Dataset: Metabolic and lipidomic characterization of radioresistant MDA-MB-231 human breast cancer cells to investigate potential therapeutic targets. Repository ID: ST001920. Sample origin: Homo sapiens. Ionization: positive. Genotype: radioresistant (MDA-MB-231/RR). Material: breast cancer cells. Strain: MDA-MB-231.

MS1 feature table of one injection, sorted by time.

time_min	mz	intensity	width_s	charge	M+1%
1.62	607.5	2.4e4	5	-	-
1.62	826.3	2.4e4	2	1	78
1.62	792.2	2.2e4	2	-	-
1.62	597.0	1.9e4	6	-	-
1.62	609.1	3.9e4	6	-	-
1.62	1014.6	2.8e4	2	-	-
1.62	508.6	2.8e4	5	-	-
1.62	577.9	2.7e4	2	-	-
1.62	825.2	2.4e4	11	-	-
1.62	816.0	2.4e4	1	-	-
1.62	919.2	2.1e4	1	-	-
1.62	598.8	2.0e4	7	-	-
1.62	821.5	1.9e4	2	-	-
1.62	794.7	1.9e4	4	-	-
1.62	959.7	1.9e4	2	-	-
1.62	816.9	3.5e4	3	-	-
1.62	592.1	3.2e4	8	-	-
1.62	814.8	2.7e4	6	-	-
1.62	693.5	2.1e4	1	-	-
1.62	835.4	2.0e4	2	1	80
1.62	778.3	1.9e4	5	-	-
1.62	1035.8	3.2e4	4	-	-
1.62	832.8	3.2e4	15	-	-
1.62	1008.8	2.6e4	2	-	-
1.62	686.1	2.4e4	4	-	-
1.62	705.1	2.0e4	2	-	-
1.62	628.0	1.9e4	3	-	-
1.62	622.9	2.8e4	4	-	-
1.62	687.5	2.6e4	9	-	-
1.62	706.5	2.4e4	5	-	-
1.62	628.9	2.1e4	10	-	-
1.62	523.2	1.9e4	1	-	-
1.63	595.4	3.5e4	2	-	-
1.63	734.5	3.0e4	3	-	-
1.63	594.1	2.9e4	4	-	-
1.63	797.2	2.9e4	5	-	-
1.63	806.4	2.1e4	3	1	73
1.63	766.4	2.0e4	4	-	-
1.63	1032.6	2.0e4	2	-	-
1.63	622.3	1.9e4	4	-	-
1.63	762.4	3.4e4	10	-	-
1.63	772.6	2.5e4	8	-	-
1.63	758.7	3.4e4	12	-	-
1.63	785.6	3.3e4	12	-	-
1.63	579.1	3.0e4	1	-	-
1.63	685.2	2.7e4	4	-	-
1.63	1169.5	1.9e4	7	-	-
1.63	608.5	3.8e4	9	-	-
1.63	805.3	3.5e4	3	-	-
1.63	1035.1	2.9e4	9	-	-
1.63	780.3	2.3e4	3	1	77
1.63	776.8	2.2e4	1	-	-
1.63	586.2	3.2e4	4	-	-
1.63	985.5	2.9e4	3	-	-
1.63	1036.5	2.8e4	14	-	-
1.63	612.9	2.6e4	5	-	-
1.63	832.6	2.6e4	3	-	-
1.63	985.9	2.3e4	1	-	-
1.63	834.8	2.3e4	6	-	-
1.63	776.6	2.2e4	8	-	-
1.63	1169.2	2.2e4	7	1	59
1.63	795.7	2.2e4	5	-	-
1.63	1037.8	2.1e4	11	-	-
1.63	735.4	1.9e4	4	-	-
1.64	782.6	2.6e4	8	-	-
1.64	1056.2	2.1e4	4	-	-
1.64	1042.3	1.9e4	11	-	-
1.64	811.6	1.9e4	3	-	-
1.64	812.3	1.9e4	7	-	-
1.64	836.9	1.8e4	2	-	-
1.64	1014.0	3.1e4	7	1	78
1.64	775.6	2.5e4	5	-	-
1.64	721.3	2.4e4	6	-	-
1.64	830.9	2.3e4	2	-	-
1.64	828.6	1.9e4	8	-	-
1.64	576.5	3.4e4	6	-	-
1.64	608.2	3.2e4	1	-	-
1.64	642.7	2.3e4	3	-	-
1.64	810.7	2.1e4	11	-	-
1.64	789.6	3.4e4	6	-	-
1.64	721.4	2.9e4	8	1	46
1.64	1042.4	2.8e4	1	-	-
1.64	703.1	2.5e4	2	-	-
1.64	814.4	2.3e4	7	-	-
1.64	639.4	2.0e4	3	-	-
1.64	720.3	3.6e4	9	-	-
1.64	734.4	3.3e4	6	-	-
1.64	611.5	3.2e4	7	-	-
1.64	985.1	3.0e4	5	1	81
1.64	734.9	2.2e4	3	-	-
1.65	563.5	2.2e4	1	-	-
1.65	748.2	2.0e4	5	-	-
1.65	578.4	3.8e4	6	-	-
1.65	817.4	3.3e4	4	-	-
1.65	798.2	2.6e4	1	-	-
1.65	607.4	2.6e4	5	-	-
1.65	583.1	2.4e4	5	-	-
1.65	1044.4	2.2e4	4	1	71
1.65	831.4	1.9e4	1	-	-
1.65	822.7	2.4e4	14	-	-
1.65	1015.1	2.3e4	12	-	-
1.65	601.1	2.1e4	2	-	-
1.65	610.1	3.8e4	13	-	-
1.65	532.1	3.7e4	6	1	35
1.65	595.6	3.0e4	6	1	52
1.65	824.8	2.3e4	3	1	68
1.65	757.8	2.1e4	6	-	-
1.65	563.2	3.9e4	2	-	-
1.65	609.3	3.6e4	8	-	-
1.65	896.6	3.1e4	10	-	-
1.65	1168.3	2.7e4	3	-	-
1.65	1034.6	2.6e4	2	-	-
1.65	671.4	1.9e4	3	-	-
1.65	844.3	1.9e4	4	-	-
1.66	684.1	3.0e4	7	-	-
1.66	1036.0	2.7e4	2	-	-
1.66	1034.1	2.4e4	1	-	-
1.66	766.4	2.3e4	2	-	-
1.66	824.2	2.1e4	7	-	-
1.66	686.4	2.1e4	5	-	-
1.66	622.3	1.9e4	6	-	-
1.66	583.4	1.9e4	1	-	-
1.66	837.9	1.9e4	1	-	-
1.66	818.0	3.3e4	3	-	-
1.66	896.4	3.0e4	4	-	-
1.66	824.9	2.4e4	0	-	-
1.66	640.2	2.3e4	14	-	-
1.66	834.4	2.3e4	5	-	-
1.66	812.2	2.1e4	18	-	-
1.66	805.9	2.1e4	9	-	-
1.66	836.1	1.9e4	3	-	-
1.66	594.4	3.8e4	4	-	-
1.66	609.0	3.5e4	1	-	-
1.66	835.5	2.7e4	8	1	68
1.66	596.0	2.6e4	4	-	-
1.66	806.6	2.2e4	4	-	-
1.66	1056.0	2.1e4	1	-	-
1.66	591.1	2.6e4	10	-	-
1.66	986.5	2.5e4	4	-	-
1.66	768.4	2.5e4	8	-	-
1.66	640.1	2.1e4	6	-	-
1.66	564.3	2.1e4	6	-	-
1.66	683.8	1.9e4	1	-	-
1.66	820.3	3.8e4	5	-	-
1.66	833.8	2.2e4	1	-	-
1.66	807.0	2.1e4	3	-	-
1.67	704.4	2.9e4	3	-	-
1.67	612.8	2.5e4	9	-	-
1.67	797.2	2.0e4	1	-	-
1.67	749.6	1.9e4	3	-	-
1.67	1042.7	1.9e4	4	1	89
1.67	825.8	2.3e4	8	-	-
1.67	805.8	2.2e4	7	-	-
1.67	772.9	2.2e4	7	-	-
1.67	795.3	2.2e4	6	-	-
1.67	641.0	2.1e4	22	-	-
1.67	768.6	2.1e4	4	-	-
1.67	598.6	2.0e4	4	-	-
1.67	532.1	3.3e4	12	-	-
1.67	586.1	3.1e4	7	-	-
1.67	897.3	3.0e4	4	1	36
1.67	703.5	2.8e4	6	-	-
1.67	796.7	2.7e4	7	-	-
1.67	774.4	2.5e4	5	-	-
1.67	795.7	2.4e4	13	-	-
1.67	809.5	2.1e4	7	-	-
1.67	645.0	1.9e4	1	-	-
1.67	504.6	1.9e4	2	-	-
1.67	827.3	1.9e4	13	-	-
1.67	815.2	3.8e4	6	-	-
1.67	782.8	3.2e4	5	1	72
1.67	776.1	2.3e4	9	-	-
1.67	780.4	2.1e4	2	-	-
1.67	628.7	2.0e4	4	1	66
1.67	1032.6	1.9e4	6	-	-
1.67	792.5	1.9e4	7	-	-
1.67	532.6	1.9e4	2	-	-
1.68	1035.2	2.7e4	4	-	-
1.68	835.3	1.9e4	1	-	-
1.68	822.3	2.7e4	11	-	-
1.68	606.3	2.6e4	5	-	-
1.68	746.6	2.4e4	1	-	-
1.68	773.3	2.0e4	3	-	-
1.68	777.7	1.9e4	6	-	-
1.68	578.8	3.7e4	5	-	-
1.68	734.5	3.4e4	6	-	-
1.68	746.5	3.2e4	6	-	-
1.68	523.0	2.5e4	3	-	-
1.68	720.9	2.4e4	2	-	-
1.68	828.0	2.4e4	9	-	-
1.68	1168.7	2.1e4	2	-	-
1.68	522.6	2.0e4	4	-	-
1.68	576.0	2.5e4	5	-	-
1.68	677.4	2.3e4	1	-	-
1.68	986.3	2.3e4	8	1	66
1.68	1034.0	2.1e4	6	-	-
1.68	776.9	1.9e4	2	-	-
1.68	1014.3	3.3e4	2	-	-
1.68	704.2	3.0e4	7	-	-
1.68	592.2	2.6e4	4	-	-
